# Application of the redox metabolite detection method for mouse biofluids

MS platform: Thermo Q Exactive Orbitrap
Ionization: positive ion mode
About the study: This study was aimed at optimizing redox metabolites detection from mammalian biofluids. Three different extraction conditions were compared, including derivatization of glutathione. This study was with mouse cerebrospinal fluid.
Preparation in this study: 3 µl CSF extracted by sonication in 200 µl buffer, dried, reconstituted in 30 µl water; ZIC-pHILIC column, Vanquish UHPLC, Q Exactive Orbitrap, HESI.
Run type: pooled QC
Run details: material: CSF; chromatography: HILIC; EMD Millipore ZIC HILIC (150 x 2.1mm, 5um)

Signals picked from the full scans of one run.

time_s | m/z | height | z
483 | 333.010 | 7.4e4 | -
485 | 339.027 | 1.2e5 | -
485 | 317.032 | 7.5e4 | -
486 | 181.008 | 5.6e5 | 1
486 | 114.091 | 5.2e5 | -
486 | 565.998 | 1.1e5 | -
486 | 202.034 | 6.2e4 | -
488 | 250.051 | 6.3e4 | -
497 | 192.050 | 4.9e5 | -
498 | 236.014 | 2.4e5 | 1
498 | 164.067 | 1.0e5 | -
500 | 139.018 | 1.0e5 | -
501 | 130.159 | 6.7e5 | -
503 | 205.068 | 3.0e5 | 1
509 | 141.051 | 6.5e4 | -
510 | 128.953 | 3.4e5 | -
513 | 225.048 | 1.3e5 | -
513 | 274.092 | 6.5e4 | -
515 | 203.066 | 2.3e5 | 1
516 | 74.096 | 1.8e6 | -
516 | 310.113 | 1.4e5 | -
516 | 332.094 | 1.2e5 | -
516 | 139.018 | 1.0e5 | -
516 | 263.073 | 9.6e4 | -
521 | 214.032 | 4.3e5 | -
521 | 493.350 | 5.9e4 | 1
523 | 441.162 | 5.7e6 | 1
523 | 114.091 | 5.1e5 | -
523 | 120.065 | 2.8e5 | -
523 | 463.145 | 8.8e4 | -
523 | 211.019 | 6.7e4 | -
523 | 521.381 | 5.9e4 | 1
524 | 118.079 | 2.1e5 | -
524 | 187.069 | 1.1e5 | -
524 | 178.058 | 7.2e4 | -
526 | 165.088 | 2.2e6 | -
526 | 125.076 | 1.8e5 | -
526 | 236.998 | 7.9e4 | -
527 | 132.077 | 2.3e6 | 1
527 | 242.985 | 6.7e4 | -
529 | 307.026 | 1.7e5 | -
529 | 110.071 | 6.7e4 | -
529 | 435.011 | 6.6e4 | -
529 | 306.029 | 6.0e4 | -
530 | 165.088 | 2.7e6 | -
530 | 156.077 | 1.8e6 | 1
530 | 221.003 | 7.0e5 | -
530 | 118.079 | 3.6e5 | -
530 | 419.017 | 1.5e5 | 1
530 | 418.009 | 1.3e5 | -
530 | 164.085 | 1.2e5 | -
530 | 395.049 | 6.5e4 | -
530 | 379.071 | 6.0e4 | -
532 | 236.977 | 8.2e4 | -
532 | 571.081 | 8.0e4 | -
532 | 414.005 | 6.4e4 | -
532 | 164.091 | 5.9e4 | -
533 | 412.999 | 1.2e5 | -
533 | 397.021 | 9.8e4 | -
533 | 405.020 | 8.0e4 | -
533 | 235.969 | 7.0e4 | -
535 | 219.995 | 8.3e5 | -
535 | 302.994 | 3.9e5 | -
535 | 301.998 | 1.1e5 | -
535 | 380.972 | 6.2e4 | -
535 | 588.023 | 6.0e4 | -
536 | 234.077 | 3.3e5 | 1
536 | 104.070 | 2.5e5 | 1
536 | 174.040 | 2.0e5 | -
536 | 133.074 | 7.0e4 | -
538 | 132.077 | 7.3e6 | 1
538 | 232.042 | 6.8e5 | 1
538 | 298.039 | 2.5e5 | -
538 | 244.079 | 1.6e5 | -
538 | 230.027 | 1.4e5 | -
538 | 336.089 | 7.4e4 | -
539 | 203.052 | 1.5e6 | 1
539 | 387.070 | 5.0e5 | 1
539 | 566.042 | 3.8e5 | -
539 | 192.050 | 3.8e5 | -
539 | 90.055 | 3.5e5 | -
539 | 144.982 | 1.8e5 | -
539 | 382.114 | 1.2e5 | -
539 | 94.062 | 9.5e4 | -
539 | 213.098 | 9.4e4 | -
541 | 258.109 | 3.2e5 | 1
541 | 148.060 | 3.0e5 | -
541 | 333.086 | 1.7e5 | 1
541 | 575.035 | 9.6e4 | -
541 | 351.055 | 9.0e4 | -
542 | 74.096 | 2.5e6 | -
542 | 373.037 | 3.8e5 | 1
542 | 284.028 | 2.6e5 | -
542 | 368.082 | 2.1e5 | 1
542 | 416.067 | 1.7e5 | -
542 | 386.073 | 1.2e5 | -
542 | 398.015 | 9.8e4 | -
542 | 263.002 | 9.7e4 | -
542 | 404.012 | 7.5e4 | -
542 | 209.077 | 7.2e4 | -
542 | 415.059 | 6.4e4 | -
542 | 297.040 | 6.0e4 | -
542 | 389.011 | 5.8e4 | -
544 | 199.021 | 9.6e6 | 1
544 | 383.038 | 4.9e6 | 1
544 | 382.042 | 1.3e6 | -
544 | 276.998 | 8.7e5 | 1
544 | 567.049 | 5.8e5 | 1
544 | 375.052 | 5.0e5 | 1
544 | 399.012 | 3.8e5 | 1
544 | 131.053 | 3.4e5 | -
544 | 461.016 | 2.5e5 | 1
544 | 214.995 | 2.1e5 | -
544 | 551.072 | 1.7e5 | 1
544 | 240.047 | 1.7e5 | -
544 | 396.027 | 1.7e5 | -
544 | 435.019 | 1.3e5 | -
544 | 550.065 | 1.1e5 | -
544 | 210.061 | 8.6e4 | -
544 | 146.980 | 8.5e4 | -
544 | 348.070 | 7.2e4 | -
544 | 237.006 | 7.2e4 | -
544 | 255.016 | 6.6e4 | -
544 | 292.972 | 6.4e4 | -
544 | 742.091 | 6.1e4 | -
544 | 460.020 | 5.9e4 | -
545 | 361.056 | 1.3e6 | 1
545 | 177.039 | 1.2e6 | 1
545 | 141.018 | 2.5e5 | -
545 | 233.076 | 1.5e5 | -
545 | 743.089 | 1.4e5 | 1
545 | 129.018 | 1.4e5 | -
545 | 194.066 | 1.3e5 | -
545 | 372.044 | 9.7e4 | 2
545 | 580.044 | 6.2e4 | -
545 | 95.013 | 5.8e4 | -
546 | 378.083 | 6.1e5 | 1
546 | 360.060 | 3.4e5 | -
546 | 377.087 | 1.9e5 | -
546 | 256.012 | 1.4e5 | -
546 | 377.028 | 9.4e4 | -
546 | 191.066 | 6.7e4 | -
548 | 391.018 | 5.5e5 | 1
548 | 375.040 | 4.3e5 | 1
548 | 281.061 | 1.7e5 | -
548 | 147.070 | 1.3e5 | -
548 | 130.044 | 1.1e5 | -
548 | 147.068 | 8.3e4 | -
548 | 148.004 | 7.4e4 | -
548 | 129.066 | 7.2e4 | -
548 | 130.042 | 7.0e4 | -
548 | 284.530 | 6.8e4 | -
548 | 214.986 | 6.4e4 | -
549 | 126.022 | 4.2e5 | -
549 | 147.070 | 2.2e5 | -
549 | 581.053 | 8.4e4 | -
549 | 102.055 | 7.8e4 | -
549 | 147.028 | 5.8e4 | -
551 | 114.091 | 6.1e5 | -
552 | 130.050 | 2.3e7 | 1
552 | 84.044 | 8.3e5 | 1
552 | 171.076 | 2.4e5 | 1
552 | 148.073 | 2.1e5 | -
552 | 101.071 | 2.0e5 | -
554 | 147.076 | 2.9e7 | 1
554 | 263.087 | 8.9e4 | -
555 | 131.047 | 8.8e4 | -
555 | 589.031 | 5.9e4 | -
557 | 114.091 | 5.5e5 | -
557 | 147.071 | 1.7e5 | -
557 | 130.046 | 1.3e5 | -
558 | 74.096 | 3.1e6 | -
558 | 169.058 | 1.4e6 | 1
558 | 221.003 | 9.3e5 | 1
558 | 191.040 | 2.1e5 | -
558 | 151.048 | 2.0e5 | -
558 | 412.999 | 1.5e5 | 1
558 | 397.022 | 1.4e5 | 1
558 | 152.032 | 1.2e5 | -
558 | 185.032 | 1.1e5 | -
558 | 418.009 | 1.1e5 | -
560 | 419.016 | 2.0e5 | 1
560 | 236.977 | 9.8e4 | -
564 | 365.105 | 3.8e5 | 1
564 | 435.011 | 7.3e4 | -
564 | 610.982 | 5.8e4 | -
566 | 277.994 | 5.9e4 | -
569 | 242.985 | 1.3e5 | -
569 | 180.086 | 6.7e4 | -
574 | 128.953 | 3.3e5 | -
575 | 162.076 | 1.8e5 | 1
575 | 227.114 | 1.1e5 | 1
580 | 128.953 | 4.4e5 | -
580 | 144.927 | 6.9e4 | -
581 | 154.074 | 2.9e5 | -
583 | 74.096 | 2.4e6 | -
583 | 106.050 | 8.3e4 | -
584 | 202.921 | 6.6e4 | -
586 | 74.096 | 2.8e6 | -
586 | 97.991 | 1.4e5 | -
586 | 263.087 | 6.7e4 | -
592 | 139.055 | 9.9e4 | -
592 | 184.073 | 6.3e4 | -
595 | 198.085 | 8.6e4 | -
598 | 176.103 | 2.2e5 | 1
598 | 159.076 | 1.6e5 | -
599 | 597.999 | 8.2e4 | 1
601 | 113.107 | 8.8e4 | -
601 | 193.008 | 6.8e4 | -
603 | 74.096 | 3.2e6 | -
605 | 130.159 | 5.2e5 | -
605 | 241.129 | 4.5e5 | 1
605 | 156.077 | 4.2e5 | 1
605 | 162.076 | 3.7e5 | -
605 | 147.076 | 3.7e5 | -
605 | 130.050 | 3.2e5 | -
605 | 139.123 | 3.1e5 | -
605 | 544.457 | 2.2e5 | 1
605 | 190.107 | 2.1e5 | -
605 | 132.077 | 1.1e5 | -
605 | 572.488 | 1.0e5 | 1
605 | 436.341 | 1.0e5 | -
605 | 339.263 | 9.6e4 | -
605 | 464.373 | 9.4e4 | 1
605 | 194.084 | 9.3e4 | -
605 | 407.268 | 9.2e4 | -
605 | 111.092 | 9.0e4 | -
605 | 284.196 | 9.0e4 | -
605 | 210.196 | 8.5e4 | -
605 | 182.165 | 8.3e4 | -
605 | 144.065 | 7.1e4 | -
607 | 74.096 | 3.9e6 | -
607 | 148.060 | 1.7e5 | -
607 | 212.043 | 1.3e5 | -
607 | 144.987 | 1.3e5 | -
607 | 235.056 | 9.1e4 | -
609 | 166.071 | 1.1e6 | 1
609 | 255.008 | 4.9e5 | -
609 | 276.118 | 3.9e5 | -
609 | 174.998 | 3.3e5 | -
609 | 451.007 | 2.4e5 | 1
609 | 156.987 | 2.1e5 | -
609 | 210.061 | 8.8e4 | -
612 | 236.998 | 2.0e5 | -
612 | 367.011 | 6.4e4 | -
614 | 469.017 | 1.2e5 | -
614 | 382.989 | 8.8e4 | -
618 | 365.105 | 1.2e5 | -
618 | 251.033 | 7.7e4 | -
620 | 130.159 | 4.0e5 | -
620 | 139.018 | 1.2e5 | -
623 | 196.980 | 1.4e5 | -
627 | 249.045 | 1.3e5 | -
631 | 150.998 | 1.1e5 | -
634 | 136.950 | 7.7e4 | -
636 | 128.953 | 5.3e5 | -
636 | 202.921 | 9.5e4 | -
636 | 144.927 | 8.1e4 | -
638 | 141.051 | 8.1e4 | -
642 | 123.040 | 2.1e5 | -
647 | 309.984 | 8.8e4 | -
647 | 294.006 | 7.5e4 | -
647 | 308.950 | 6.8e4 | -
649 | 274.974 | 2.3e5 | 1
651 | 476.979 | 1.4e5 | -
651 | 498.960 | 7.0e4 | -
651 | 454.997 | 6.7e4 | -
653 | 252.992 | 8.8e5 | 1
653 | 482.997 | 2.9e5 | 1
653 | 268.966 | 9.3e4 | -
653 | 216.018 | 7.5e4 | -
653 | 231.011 | 7.5e4 | -
655 | 181.008 | 5.4e5 | -
655 | 504.980 | 9.2e4 | -
655 | 162.998 | 8.5e4 | -
658 | 365.082 | 6.8e4 | -
671 | 130.159 | 3.0e5 | -
673 | 104.107 | 3.6e5 | -
673 | 139.018 | 1.5e5 | -
677 | 164.067 | 1.3e5 | -
680 | 128.953 | 5.5e5 | -
686 | 144.927 | 9.0e4 | -
688 | 142.948 | 6.3e4 | -
699 | 232.984 | 7.9e4 | -
701 | 156.948 | 2.0e5 | -
701 | 217.007 | 7.7e4 | -
708 | 619.165 | 1.0e5 | -
712 | 164.920 | 2.4e5 | -
712 | 142.938 | 2.3e5 | -
717 | 74.096 | 1.9e6 | -
717 | 128.953 | 6.0e5 | -
719 | 139.018 | 1.5e5 | -
719 | 180.087 | 6.6e4 | -
734 | 128.953 | 7.4e5 | -
734 | 243.965 | 1.1e5 | -
734 | 283.957 | 6.5e4 | -
750 | 130.159 | 2.6e5 | -
750 | 97.991 | 1.8e5 | -
752 | 128.953 | 8.9e5 | -
756 | 120.972 | 5.8e4 | -
758 | 136.950 | 1.3e5 | -
769 | 189.160 | 1.3e5 | 1
774 | 162.929 | 1.3e5 | -
776 | 136.950 | 1.2e5 | -
778 | 191.139 | 8.1e4 | -
780 | 130.159 | 2.4e5 | -
785 | 139.018 | 1.5e5 | -
787 | 144.927 | 1.3e5 | -
802 | 139.018 | 1.4e5 | -
802 | 136.950 | 1.3e5 | -
807 | 128.953 | 9.8e5 | -
815 | 123.040 | 1.8e5 | 1
822 | 139.018 | 1.3e5 | -
824 | 128.953 | 9.3e5 | -
835 | 128.953 | 9.0e5 | -
845 | 139.018 | 1.2e5 | -
849 | 147.113 | 4.6e5 | 1
849 | 130.086 | 2.6e5 | 1
851 | 155.127 | 1.7e5 | -
851 | 137.103 | 7.5e4 | -
851 | 191.077 | 6.0e4 | -
857 | 128.953 | 9.2e5 | -
858 | 139.018 | 1.2e5 | -
872 | 74.096 | 2.0e6 | -
872 | 128.953 | 9.5e5 | -
872 | 139.018 | 1.3e5 | -
879 | 96.957 | 7.3e4 | -
882 | 135.101 | 6.2e5 | -
882 | 139.018 | 1.2e5 | -
884 | 97.991 | 1.4e5 | -
885 | 128.953 | 8.7e5 | -
887 | 175.119 | 1.5e6 | 1
887 | 185.127 | 1.5e6 | -
887 | 136.950 | 1.4e5 | -
890 | 184.124 | 8.4e4 | -
891 | 128.953 | 9.1e5 | -
894 | 139.018 | 1.3e5 | -
906 | 74.096 | 1.9e6 | -
909 | 74.096 | 1.8e6 | -
917 | 268.893 | 7.1e4 | -
922 | 74.096 | 1.6e6 | -
923 | 114.091 | 5.3e5 | -
926 | 128.953 | 8.9e5 | -
931 | 139.018 | 1.4e5 | -
943 | 128.953 | 8.4e5 | -
944 | 139.123 | 2.7e5 | -
950 | 139.123 | 2.8e5 | -
953 | 139.018 | 1.2e5 | -
961 | 135.101 | 6.2e5 | -
976 | 123.040 | 1.7e5 | -
977 | 97.991 | 1.4e5 | -
979 | 128.953 | 8.4e5 | -
979 | 170.096 | 5.9e5 | -
979 | 139.018 | 1.1e5 | -
982 | 139.123 | 3.0e5 | -
986 | 128.953 | 8.1e5 | -
991 | 139.018 | 1.1e5 | -
992 | 135.101 | 6.8e5 | -
994 | 128.953 | 7.7e5 | -
994 | 97.991 | 1.3e5 | -
995 | 114.091 | 5.4e5 | -
995 | 139.123 | 3.2e5 | -
997 | 113.107 | 1.3e5 | -
1003 | 128.953 | 7.5e5 | -
1020 | 128.953 | 7.3e5 | -
1020 | 280.983 | 6.7e4 | -
1027 | 257.967 | 8.3e4 | -
1035 | 139.123 | 3.2e5 | -
1035 | 414.005 | 1.2e5 | -
1038 | 139.018 | 1.1e5 | -
1042 | 74.096 | 1.3e6 | -
1044 | 139.123 | 3.2e5 | -
1045 | 128.953 | 6.4e5 | -
1045 | 352.921 | 5.8e4 | -
1048 | 139.123 | 3.9e5 | -
1048 | 414.005 | 2.0e5 | -
1051 | 375.937 | 7.7e4 | -
1051 | 311.944 | 6.9e4 | -
1054 | 139.018 | 9.6e4 | -
1056 | 414.005 | 1.1e5 | -
1062 | 339.263 | 7.1e4 | -
1065 | 128.953 | 6.3e5 | -
1068 | 114.091 | 5.5e5 | -
1068 | 274.994 | 1.2e5 | -
1069 | 139.018 | 9.6e4 | -
1071 | 128.953 | 6.5e5 | -
1080 | 198.001 | 2.0e5 | -
1080 | 351.937 | 1.2e5 | 1
1089 | 374.903 | 1.9e5 | -
1089 | 233.967 | 1.2e5 | -
1090 | 128.953 | 7.7e5 | -
1090 | 297.960 | 1.3e5 | -
1092 | 139.123 | 3.7e5 | -
1097 | 273.960 | 1.5e5 | -
1103 | 128.953 | 9.5e5 | -
1104 | 139.018 | 8.7e4 | -
1106 | 114.091 | 5.5e5 | -
1106 | 274.944 | 1.4e5 | -
1106 | 174.001 | 9.6e4 | -
1109 | 139.123 | 3.2e5 | -
